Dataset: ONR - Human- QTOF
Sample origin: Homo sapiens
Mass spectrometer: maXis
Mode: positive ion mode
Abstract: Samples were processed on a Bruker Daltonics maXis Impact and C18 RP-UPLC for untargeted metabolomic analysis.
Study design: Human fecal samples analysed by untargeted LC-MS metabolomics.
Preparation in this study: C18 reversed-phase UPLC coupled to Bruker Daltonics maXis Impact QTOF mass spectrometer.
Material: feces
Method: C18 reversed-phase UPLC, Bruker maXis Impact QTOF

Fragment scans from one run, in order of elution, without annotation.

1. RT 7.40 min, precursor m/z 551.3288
85.1024  10
89.0594  21
121.0677  10
124.0801  10
133.0861  55
144.0763  23
147.0814  12
177.1128  15
193.1242  10
247.2057  14
271.1546  10
363.1861  11
365.1458  10
407.2092  22
451.2342  23
452.2357  9
463.2603  12
495.2626  22
548.3688  17
549.3226  111
549.6550  89
551.3264  999

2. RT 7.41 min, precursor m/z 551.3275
85.1011  13
89.0588  32
121.0647  44
133.0853  53
144.0776  20
163.1120  11
166.0900  17
193.1226  13
199.0974  12
247.2065  19
271.1542  15
287.1476  14
363.1816  11
407.2054  24
408.2147  11
451.2355  40
463.2491  16
495.2613  18
507.2904  12
548.3705  24
549.3206  129
549.3754  31
549.6567  104
551.3260  999

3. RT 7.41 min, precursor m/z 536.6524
89.0599  42
121.0643  25
133.0861  47
144.0752  16
155.0668  16
177.1136  28
247.2082  24
363.1817  19
407.2086  25
451.2366  31
495.2627  35
533.3565  20
534.3451  75
534.6438  118
534.8426  35
534.9785  95
536.6509  999

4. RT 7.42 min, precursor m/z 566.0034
89.0590  22
121.0642  23
133.0855  35
159.1177  11
165.0921  14
166.0917  17
177.1117  36
199.0935  12
205.1004  12
233.0722  15
271.1546  12
291.2316  13
363.1777  14
375.2045  10
407.2061  18
451.2321  31
463.2544  19
495.2597  11
521.9716  21
522.3127  17
562.4070  17
563.3589  89
563.4009  48
563.9957  73
564.3310  67
566.0019  999

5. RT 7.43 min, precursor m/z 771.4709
87.0443  6
89.0599  13
121.0649  7
124.0797  6
133.0856  29
144.0755  11
165.0906  6
166.0889  6
177.1113  16
247.2073  19
291.2339  13
451.2346  6
705.4275  12
705.9322  9
768.4576  9
768.5169  5
768.9696  12
769.4936  8
771.4688  999

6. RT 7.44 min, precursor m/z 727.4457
89.0600  11
102.0672  6
133.0858  24
165.0924  6
166.0915  6
177.1128  12
247.2079  15
291.2354  9
724.4367  9
724.9370  7
725.4468  8
727.4440  999

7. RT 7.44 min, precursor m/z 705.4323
89.0598  13
121.0645  7
124.0807  6
133.0864  21
177.1132  11
247.2079  13
291.2344  11
365.1395  20
451.2369  6
662.3781  7
702.4247  7
702.9233  8
703.4322  7
705.4304  999

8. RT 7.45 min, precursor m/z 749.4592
89.0598  12
124.0810  5
133.0855  16
144.0787  5
166.0919  6
177.1142  8
247.2078  12
291.2370  9
341.2900  5
359.2980  40
407.2083  6
683.4204  10
683.9171  10
746.4512  15
746.9625  8
747.4404  10
749.4568  999

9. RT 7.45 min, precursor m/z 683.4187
89.0596  8
102.0680  6
121.0639  6
133.0863  18
165.0912  5
177.1122  10
247.2075  11
291.2322  6
680.4148  9
680.9097  7
681.4092  6
683.4167  999

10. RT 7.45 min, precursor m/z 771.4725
85.1014  5
87.0435  6
89.0598  7
102.0665  8
121.0620  6
133.0869  21
144.0768  9
147.0792  5
149.0942  8
166.0923  8
177.1137  11
177.1644  5
188.1045  6
247.2091  12
291.2314  11
357.2798  10
359.2994  27
397.2352  6
399.2910  176
400.2967  29
407.2107  5
415.2560  10
433.2688  6
451.2301  6
455.2294  7
639.3881  6
705.4329  20
705.9360  10
755.5421  13
756.5427  8
768.4598  18
769.4675  15
771.4701  999

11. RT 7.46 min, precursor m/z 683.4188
89.0600  9
121.0657  6
133.0871  18
177.1130  10
247.2090  11
291.2357  7
680.4089  10
680.9152  6
681.4232  8
683.4182  999

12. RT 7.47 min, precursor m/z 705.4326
89.0603  11
133.0859  18
177.1128  9
247.2078  10
291.2350  10
365.1419  8
451.2343  5
702.4189  11
702.9269  5
703.4323  8
705.4316  999

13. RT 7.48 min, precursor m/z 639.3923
89.0609  8
121.0652  9
133.0866  11
165.0930  5
247.2092  7
291.2355  6
636.3842  16
636.8845  8
637.3707  15
639.3909  999

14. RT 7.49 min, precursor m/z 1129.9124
135.1169  16
137.1323  11
149.1324  25
151.1480  10
163.1480  23
169.1228  27
177.1642  25
181.1230  13
191.1801  19
195.1387  32
205.1963  15
209.1547  25
217.1963  11
223.1707  25
237.1865  17
245.2277  23
249.1866  26
263.2022  26
277.2185  15
323.2762  44
324.2794  12
341.2868  138
342.2899  33
359.2975  999
360.3008  255
361.3036  32
699.5782  16
735.5980  14
753.6111  12

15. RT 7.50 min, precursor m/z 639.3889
89.0597  10
102.0678  6
121.0646  6
133.0855  12
177.1147  6
247.2059  7
636.3762  13
636.8841  9
637.3654  29
639.3881  999

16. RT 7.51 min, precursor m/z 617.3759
89.0602  8
121.0649  9
133.0862  12
177.1129  8
247.2072  10
319.2278  5
475.9969  5
477.9905  11
540.0099  25
558.0192  6
614.3605  20
614.8694  6
615.0366  8
615.3647  14
617.3747  999

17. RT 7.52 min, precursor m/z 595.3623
89.0604  13
121.0644  10
133.0851  9
177.1140  10
247.2063  7
291.2352  6
301.1422  5
317.2094  6
319.2243  11
592.3537  16
592.3978  7
592.8548  9
593.3617  15
595.3615  999

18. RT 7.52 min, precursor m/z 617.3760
89.0600  13
121.0640  11
133.0852  14
166.0928  7
177.1126  6
247.2059  8
319.2272  12
337.1064  11
393.9745  6
415.9756  6
455.9891  6
475.9926  7
477.9860  12
540.0098  36
558.0291  7
614.3651  15
614.7019  12
614.8688  7
615.0342  24
615.3714  26
617.3748  999

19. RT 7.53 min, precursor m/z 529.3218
89.0602  13
91.0542  6
107.0841  6
121.0651  19
125.0946  6
133.0863  16
165.0901  7
171.1040  11
177.1126  10
247.2065  12
291.2337  6
341.3072  13
342.3085  7
371.2439  6
419.2277  10
451.2407  6
466.2526  10
483.2403  6
486.2661  8
507.2901  8
526.3179  29
526.8127  17
527.3344  26
529.3212  999

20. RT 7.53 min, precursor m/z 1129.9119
135.1175  34
143.1085  35
169.1228  47
177.1651  66
192.1824  66
209.1543  50
249.1924  50
323.2718  77
341.2870  148
359.2970  999
360.3012  388
361.3035  34
751.3608  39
751.4088  42
1125.7000  71
1126.6858  101
1127.6163  39

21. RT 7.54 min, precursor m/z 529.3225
89.0605  13
97.0999  7
121.0649  10
125.0959  8
133.0863  13
135.0790  5
135.1187  5
142.9382  5
163.1114  7
166.0908  7
171.1038  7
177.1131  9
199.0961  8
201.1479  6
243.1200  6
245.1370  7
247.2079  12
287.1497  7
341.3092  25
342.3082  5
387.2367  6
407.2011  5
413.2739  5
415.2907  8
419.2345  6
451.2343  8
486.2688  6
507.2873  6
523.2819  8
526.3104  28
526.6567  7
526.8173  14
526.9783  7
527.3315  22
529.3214  999

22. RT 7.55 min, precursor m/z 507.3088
81.0693  7
85.1014  9
89.0584  7
119.0895  7
121.0648  17
131.0690  7
133.0854  27
135.1194  8
147.0807  17
157.1024  10
165.0907  20
175.1458  8
209.0829  10
213.1107  9
243.1225  12
263.1288  8
271.1548  9
317.2136  7
319.2342  7
437.2457  7
445.3016  7
463.2887  7
504.3019  42
504.3497  16
504.8058  19
505.3200  101
507.3087  999

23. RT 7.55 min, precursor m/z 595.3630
89.0595  17
93.0707  5
121.0650  6
133.0860  16
147.0811  6
149.0965  7
177.0914  5
199.0946  7
227.1326  6
247.2075  15
301.1445  17
317.2137  9
318.2171  7
319.2286  30
320.2283  9
345.2393  7
351.2103  5
383.2956  5
529.3302  6
551.3258  6
570.6743  8
571.3513  9
577.3771  6
592.3597  20
592.8513  7
593.3650  27
595.3622  999

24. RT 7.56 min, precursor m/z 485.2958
89.0601  25
97.1022  35
107.0861  20
121.0631  12
121.1034  17
125.0954  25
133.1040  15
144.0774  12
145.0992  14
147.1182  37
149.1323  21
170.0941  22
171.0985  12
173.1327  18
199.0955  11
201.1639  22
233.0639  13
243.1199  19
259.1324  12
271.1541  14
277.0938  13
277.2240  14
293.2111  16
341.2964  25
353.2052  16
363.1808  11
375.2108  13
419.2213  17
482.2939  44
482.7901  42
483.3059  60
483.3435  39
485.2947  999

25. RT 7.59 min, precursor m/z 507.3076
93.0699  25
107.0856  27
120.0817  27
121.0634  60
123.1155  28
133.0854  47
139.1109  23
147.0843  34
153.0914  24
159.1190  31
165.0914  23
166.0894  32
175.1462  31
183.1175  35
191.1013  22
195.1080  25
211.0947  59
221.1673  22
291.1562  29
321.2447  26
323.1869  22
335.2157  34
363.2488  24
375.2571  28
407.2060  23
433.1989  31
434.1951  24
465.3340  31
504.3020  133
504.8037  27
505.3211  251
507.3103  999

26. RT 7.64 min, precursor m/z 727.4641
123.0820  6
125.1318  6
133.0853  9
147.0798  8
182.0817  11
319.2249  6
341.2067  14
385.1813  14
411.2347  6
431.2495  6
432.2775  7
433.2542  10
433.3279  14
495.2456  7
519.3295  6
690.4232  27
690.9183  12
691.4304  6
695.4391  7
724.4438  14
725.4363  46
727.4653  999

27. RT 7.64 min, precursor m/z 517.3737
89.0609  8
95.0843  11
97.1032  12
133.0885  12
161.1319  8
223.1285  7
227.1276  12
245.1399  8
251.0289  11
277.1423  6
341.2135  7
385.1826  12
403.1908  6
451.2318  7
503.3347  8
514.3041  8
515.3097  63
515.3748  62
517.3748  999

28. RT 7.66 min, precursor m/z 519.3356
89.0597  11
125.0968  13
133.0846  12
195.0052  11
251.0346  10
385.1857  10
455.3086  10
516.3293  24
516.3744  14
516.8267  10
517.3132  66
517.3754  999
519.3349  929

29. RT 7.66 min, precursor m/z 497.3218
73.0277  13
97.1008  9
98.9831  56
102.0708  10
124.0802  17
133.0874  17
133.0971  23
151.1100  12
155.0098  149
167.1107  9
173.0178  9
181.1064  8
189.1630  8
235.1285  8
321.2610  9
385.1830  11
433.1991  13
451.2277  9
455.3165  12
477.3066  29
481.3300  14
494.3147  21
494.8242  14
495.2519  10
495.3156  68
497.3211  999

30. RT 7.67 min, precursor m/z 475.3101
121.1021  14
165.0909  123
166.0930  20
177.1094  25
189.1258  13
202.1680  10
319.2281  10
341.2079  16
427.3216  12
428.3309  12
472.3017  23
472.8040  20
473.2934  56
473.3484  999
475.3099  824

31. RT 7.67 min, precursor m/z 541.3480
89.0612  19
95.0876  6
99.0796  8
102.0674  8
121.1016  7
127.1117  8
133.0834  11
149.0580  9
151.0741  7
155.1064  6
169.0852  8
177.1150  7
189.1714  9
207.1035  8
223.0952  7
253.1473  7
277.1389  7
341.1960  8
403.2470  7
447.2347  10
475.8045  9
507.3000  8
522.2894  7
538.3414  15
538.3951  9
538.8556  11
539.2606  12
539.2979  14
539.3390  31
539.3921  19
541.3488  999

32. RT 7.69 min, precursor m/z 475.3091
73.0298  14
81.0690  12
89.0591  23
95.0866  13
97.1012  11
109.1003  21
111.0812  10
123.0434  9
125.0950  14
133.0854  26
135.1175  12
137.0973  15
147.1179  13
164.0885  9
165.0907  452
166.0950  25
205.1236  13
321.2103  13
339.2232  28
345.2450  10
419.2826  11
458.3432  11
472.3004  36
472.3461  23
472.8058  27
473.2261  11
473.3482  704
475.3090  999

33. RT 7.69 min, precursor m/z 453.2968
89.0594  28
123.0787  16
133.0841  23
133.0990  24
135.1176  15
147.0827  22
175.1495  23
177.1056  29
187.1494  18
189.1624  28
193.0837  14
265.1417  15
346.2478  16
433.3054  16
450.2866  74
450.7877  52
451.3076  131
453.2948  999

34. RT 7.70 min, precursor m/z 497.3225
73.0276  13
89.0599  30
95.0852  9
98.9837  26
109.1010  8
123.0483  12
123.0799  10
133.0877  12
135.1164  9
140.0656  9
155.0098  105
163.1139  9
165.0910  29
173.0197  9
249.1176  8
315.1992  8
317.2415  10
335.2543  47
339.2195  8
443.3050  11
481.3297  78
482.3398  18
483.3385  14
494.3109  19
494.3497  16
495.3079  43
495.3417  55
497.3225  999

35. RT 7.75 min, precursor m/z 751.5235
357.2830  5
749.4562  9
751.5226  999

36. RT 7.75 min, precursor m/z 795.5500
793.5187  5
795.5499  999

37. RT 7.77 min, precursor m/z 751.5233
749.4531  6
751.5228  999

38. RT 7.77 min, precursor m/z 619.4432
393.9731  5
455.9873  6
475.9943  10
477.9905  11
540.0095  28
558.0218  12
585.3741  5
617.4254  12
619.4435  999

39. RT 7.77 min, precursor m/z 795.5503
793.4861  6
795.5490  999

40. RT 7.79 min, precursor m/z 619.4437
331.9563  5
393.9735  6
455.9903  6
476.0027  6
477.9948  8
540.0099  21
558.0209  9
617.4254  8
619.4437  999
